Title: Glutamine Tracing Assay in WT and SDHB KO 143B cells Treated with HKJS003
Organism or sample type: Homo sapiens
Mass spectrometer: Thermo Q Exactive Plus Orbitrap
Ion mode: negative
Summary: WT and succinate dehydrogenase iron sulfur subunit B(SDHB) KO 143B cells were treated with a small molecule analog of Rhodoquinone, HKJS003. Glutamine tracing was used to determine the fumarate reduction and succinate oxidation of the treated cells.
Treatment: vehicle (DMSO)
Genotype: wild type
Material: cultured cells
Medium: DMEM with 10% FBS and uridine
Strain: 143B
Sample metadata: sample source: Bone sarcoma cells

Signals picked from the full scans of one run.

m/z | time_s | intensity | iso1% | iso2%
144.019 | 121 | 1.1e5 | - | -
222.078 | 121 | 1.1e5 | - | -
892.573 | 121 | 1.1e5 | - | -
246.100 | 121 | 8.1e4 | - | -
241.121 | 121 | 7.6e4 | - | -
226.085 | 121 | 7.5e4 | - | -
242.069 | 121 | 6.9e4 | - | -
271.228 | 121 | 1.5e5 | - | -
251.096 | 121 | 1.1e5 | - | -
483.274 | 121 | 9.3e4 | - | -
251.202 | 121 | 8.6e4 | - | -
688.493 | 121 | 8.6e4 | - | -
830.593 | 122 | 4.2e5 | 42 | -
277.145 | 122 | 2.5e5 | - | -
269.213 | 122 | 2.2e5 | 13 | -
828.578 | 122 | 2.2e5 | 40 | -
343.322 | 122 | 2.2e5 | 23 | -
255.088 | 122 | 1.8e5 | 21 | -
341.306 | 122 | 1.7e5 | 19 | -
716.525 | 122 | 1.5e5 | - | -
249.154 | 122 | 1.3e5 | - | -
852.577 | 122 | 1.1e5 | - | -
854.593 | 122 | 9.9e4 | - | -
299.259 | 122 | 9.8e4 | - | -
295.070 | 122 | 9.0e4 | - | -
111.044 | 122 | 8.0e4 | - | -
806.556 | 122 | 7.4e4 | - | -
316.294 | 122 | 7.3e4 | - | -
239.202 | 122 | 3.5e5 | 20 | -
252.074 | 122 | 2.9e5 | - | -
239.238 | 122 | 1.6e5 | 16 | -
269.132 | 122 | 1.5e5 | 15 | -
270.252 | 122 | 1.0e5 | - | -
497.168 | 122 | 7.4e4 | 24 | -
241.072 | 124 | 4.6e5 | 24 | -
776.546 | 124 | 4.3e5 | 56 | -
778.561 | 124 | 4.2e5 | - | -
806.592 | 124 | 3.7e5 | - | -
844.573 | 124 | 3.5e5 | 57 | -
802.562 | 124 | 3.2e5 | 46 | -
790.525 | 124 | 2.8e5 | 46 | -
645.451 | 124 | 2.6e5 | 41 | 23
766.524 | 124 | 1.9e5 | - | -
699.498 | 124 | 1.9e5 | 52 | -
842.557 | 124 | 1.7e5 | 47 | -
249.078 | 124 | 1.6e5 | 28 | -
870.588 | 124 | 1.3e5 | - | -
816.541 | 124 | 1.3e5 | - | -
866.558 | 124 | 1.2e5 | - | -
313.079 | 124 | 1.2e5 | - | -
268.236 | 124 | 1.0e5 | - | -
420.251 | 124 | 8.5e4 | - | -
182.963 | 124 | 8.0e4 | - | -
225.186 | 124 | 4.6e5 | 14 | -
673.482 | 124 | 2.9e5 | - | -
489.302 | 124 | 2.6e5 | - | -
697.483 | 124 | 1.2e5 | 48 | -
675.488 | 124 | 7.1e4 | - | -
643.435 | 124 | 7.0e4 | 51 | -
315.291 | 125 | 3.6e5 | - | -
671.467 | 125 | 3.2e5 | 48 | -
200.173 | 125 | 1.5e5 | - | -
197.154 | 125 | 9.4e4 | - | -
206.163 | 125 | 8.1e4 | - | -
762.567 | 125 | 8.0e4 | - | -
263.142 | 125 | 7.3e4 | - | -
239.060 | 125 | 4.1e5 | - | -
419.258 | 125 | 7.0e4 | - | -
353.049 | 127 | 4.6e5 | 22 | 4
269.140 | 127 | 4.6e5 | 12 | -
134.894 | 127 | 1.6e5 | - | -
490.306 | 127 | 9.1e4 | - | -
244.138 | 127 | 8.9e4 | - | -
429.081 | 127 | 4.3e5 | 27 | -
223.028 | 127 | 2.2e5 | - | -
779.565 | 128 | 2.0e5 | - | -
234.064 | 128 | 1.4e5 | - | -
735.531 | 128 | 1.1e5 | - | -
824.585 | 128 | 1.1e5 | - | -
123.030 | 128 | 1.1e5 | - | -
849.602 | 128 | 8.9e4 | - | -
149.054 | 128 | 8.8e4 | - | -
219.175 | 128 | 8.6e4 | - | -
151.039 | 128 | 7.9e4 | - | -
160.070 | 128 | 7.4e4 | - | -
207.139 | 128 | 6.8e4 | - | -
522.284 | 129 | 3.1e5 | - | -
616.472 | 129 | 2.2e5 | - | -
807.596 | 129 | 1.9e5 | - | -
524.300 | 129 | 1.7e5 | 31 | -
211.134 | 129 | 1.6e5 | - | -
253.145 | 129 | 1.2e5 | - | -
113.060 | 129 | 1.2e5 | - | -
299.027 | 129 | 1.2e5 | - | -
133.065 | 129 | 1.0e5 | - | -
765.571 | 129 | 9.7e4 | - | -
106.048 | 129 | 9.3e4 | - | -
199.098 | 129 | 7.7e4 | - | -
365.118 | 129 | 7.2e4 | - | -
619.290 | 130 | 8.2e4 | - | -
